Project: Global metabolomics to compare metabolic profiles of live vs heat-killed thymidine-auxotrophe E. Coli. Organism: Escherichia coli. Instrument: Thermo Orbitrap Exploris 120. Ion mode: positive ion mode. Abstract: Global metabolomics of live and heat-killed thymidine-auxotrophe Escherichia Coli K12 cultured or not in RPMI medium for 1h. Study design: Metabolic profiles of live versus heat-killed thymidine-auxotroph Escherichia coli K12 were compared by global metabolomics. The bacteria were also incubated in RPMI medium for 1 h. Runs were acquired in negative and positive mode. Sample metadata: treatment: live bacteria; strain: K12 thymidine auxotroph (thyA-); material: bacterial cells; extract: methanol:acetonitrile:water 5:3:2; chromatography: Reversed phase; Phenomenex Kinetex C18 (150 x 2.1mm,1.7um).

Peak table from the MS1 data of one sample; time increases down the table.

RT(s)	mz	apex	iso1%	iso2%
155	286.907	9.5e4	-	-
155	788.233	3.7e4	-	-
155	688.520	3.7e4	-	-
155	345.898	3.0e4	-	-
155	670.468	2.8e5	49	-
155	202.135	2.3e5	15	-
155	306.895	1.8e5	-	-
155	488.872	1.3e5	-	-
155	721.479	6.0e4	-	-
155	480.841	5.8e4	-	-
155	201.127	4.3e4	-	-
155	696.270	3.2e4	-	-
155	520.811	3.0e4	-	-
155	692.835	3.0e4	-	-
155	698.500	1.4e5	45	-
155	556.860	7.5e4	-	-
155	409.293	7.4e4	-	-
155	644.495	6.4e4	-	-
155	546.831	5.0e4	-	-
155	387.311	3.8e4	-	-
156	676.427	6.0e4	-	-
156	624.848	4.8e4	-	-
156	560.520	4.3e4	-	-
156	128.118	5.6e5	6	-
156	113.107	1.4e5	-	-
156	140.118	1.3e5	-	-
156	125.090	1.1e5	-	-
156	142.098	1.1e5	-	-
156	600.468	8.1e4	-	-
156	175.098	7.7e4	-	-
156	139.098	6.3e4	-	-
156	280.263	5.3e4	-	-
156	155.118	3.9e4	-	-
156	96.056	3.9e4	-	-
156	130.134	3.9e4	-	-
156	117.066	3.5e4	-	-
156	139.123	3.5e4	-	-
156	705.484	3.2e4	-	-
156	177.077	3.2e4	-	-
156	410.856	1.1e5	-	-
156	398.233	5.0e4	-	-
156	548.426	3.9e4	-	-
156	91.008	3.5e4	-	-
156	378.822	3.3e4	-	-
156	353.121	2.3e5	15	23
156	415.043	1.5e5	-	-
156	556.442	1.5e5	30	-
156	172.115	1.3e5	-	-
156	417.041	8.2e4	-	-
156	376.319	6.9e4	-	-
156	336.326	5.7e4	-	-
156	560.504	5.1e4	-	-
156	745.597	4.5e4	-	-
156	749.549	3.9e4	-	-
156	722.483	3.7e4	-	-
157	614.819	4.0e4	-	-
157	608.429	3.9e4	-	-
157	400.827	3.9e4	-	-
157	672.478	3.6e4	-	-
157	407.277	1.0e5	-	-
157	374.882	8.6e4	-	-
157	412.853	6.6e4	-	-
157	402.321	5.2e4	-	-
157	400.378	3.8e4	-	-
157	113.518	3.7e4	-	-
157	218.920	2.9e5	-	-
157	512.416	1.3e5	30	-
157	427.245	5.3e4	-	-
157	159.969	3.4e4	-	-
157	468.390	1.5e5	24	-
157	498.901	1.3e5	-	-
157	548.828	3.7e4	-	-
157	176.952	3.3e4	-	-
157	121.023	3.2e4	-	-
158	206.894	1.1e5	-	-
158	274.881	7.4e4	-	-
158	308.890	7.0e4	-	-
158	473.345	4.7e4	-	-
158	850.252	4.6e4	77	-
158	243.942	4.2e4	-	-
158	634.876	3.7e4	-	-
158	452.823	3.4e4	-	-
158	230.894	3.0e4	-	-
158	345.898	2.9e4	-	-
158	110.522	1.3e5	-	-
158	643.293	3.7e4	-	-
158	638.338	3.3e4	-	-
158	334.837	3.2e4	-	-
158	158.964	7.4e5	-	-
158	284.910	2.6e5	-	-
158	424.363	1.2e5	-	-
158	429.319	8.3e4	-	-
158	309.326	7.4e4	-	-
158	344.866	5.3e4	-	-
158	286.837	3.8e4	-	-
158	257.168	3.3e4	-	-
158	105.954	2.9e4	-	-
158	801.553	1.8e5	57	17
158	385.292	1.1e5	-	-
158	380.337	1.1e5	-	-
158	342.869	8.0e4	-	-
158	442.870	6.9e4	-	-
158	363.310	4.1e4	-	-
158	232.897	3.4e4	-	-
158	470.812	3.2e4	-	-
158	314.269	3.0e4	-	-
159	336.311	1.1e5	-	-
159	319.284	7.2e4	-	-
159	478.844	7.1e4	-	-
159	663.454	6.9e4	-	-
159	366.850	3.6e4	-	-
159	288.834	3.2e4	-	-
159	341.266	1.6e5	-	-
159	354.895	7.8e4	-	-
159	374.303	6.7e4	-	-
159	175.097	6.0e4	-	-
159	364.853	5.2e4	-	-
159	352.321	4.5e4	-	-
159	500.828	3.1e4	-	-
159	311.164	1.1e5	-	-
160	222.171	3.5e4	-	-
160	173.082	3.4e4	-	-
160	206.104	3.4e4	-	-
160	218.104	3.2e4	-	-
160	685.436	1.1e5	-	-
160	402.824	4.7e4	-	-
160	333.146	4.5e4	-	-
160	335.869	4.0e4	-	-
160	656.427	3.9e4	-	-
160	332.840	3.6e4	-	-
160	738.638	3.3e4	-	-
160	135.079	3.2e4	-	-
160	243.135	3.2e4	-	-
160	152.118	1.0e5	-	-
160	131.082	8.4e4	-	-
160	576.466	8.2e4	-	-
160	166.134	5.6e4	-	-
160	142.134	5.0e4	-	-
160	216.125	4.3e4	-	-
160	183.124	4.2e4	-	-
160	231.135	4.0e4	-	-
160	235.167	3.4e4	-	-
160	310.835	3.1e4	-	-
160	644.591	2.9e4	-	-
160	126.103	6.5e5	-	-
160	87.092	3.8e5	-	-
160	297.240	1.4e5	-	-
160	113.107	1.3e5	-	-
160	99.092	1.2e5	-	-
160	103.087	9.4e4	-	-
160	296.866	9.1e4	-	-
160	119.082	6.1e4	-	-
160	249.915	4.1e4	-	-
160	124.051	3.1e4	-	-
160	446.810	2.9e4	-	-
161	758.570	2.9e4	-	-
161	553.390	5.3e5	34	-
161	531.408	2.4e5	37	-
161	608.393	8.7e4	33	-
161	708.512	8.9e4	-	-
161	173.078	7.9e4	-	-
161	133.033	5.1e4	-	-
161	100.014	4.5e4	-	-
161	402.321	3.1e4	-	-
161	181.988	6.4e4	-	-
161	643.588	6.4e4	-	-
161	630.375	3.6e4	-	-
161	195.160	3.1e4	-	-
162	680.481	1.0e5	61	-
162	316.848	8.5e4	-	-
162	276.878	5.0e4	-	-
162	394.864	4.6e4	-	-
162	577.469	3.1e4	-	-
162	220.119	2.9e4	-	-
162	238.907	1.3e5	-	-
162	570.458	6.3e4	-	-
162	407.277	6.0e4	-	-
162	277.910	4.1e4	-	-
162	117.066	3.7e4	-	-
162	99.014	3.4e4	-	-
162	252.973	3.2e4	-	-
162	155.118	3.1e4	-	-
162	185.997	2.9e4	-	-
162	462.852	4.1e4	-	-
162	635.448	3.9e4	-	-
162	427.245	3.5e4	-	-
162	520.811	3.1e4	-	-
163	432.841	4.6e4	-	-
163	709.515	4.0e4	-	-
163	148.935	3.9e4	-	-
163	413.885	3.1e4	-	-
163	526.432	7.5e4	26	-
163	111.018	6.1e4	-	-
163	731.492	3.9e4	-	-
163	163.965	2.9e4	-	-
163	308.816	4.2e4	-	-
163	100.014	4.2e4	-	-
163	755.657	3.2e4	-	-
163	184.889	1.4e5	-	-
163	376.878	3.8e4	-	-
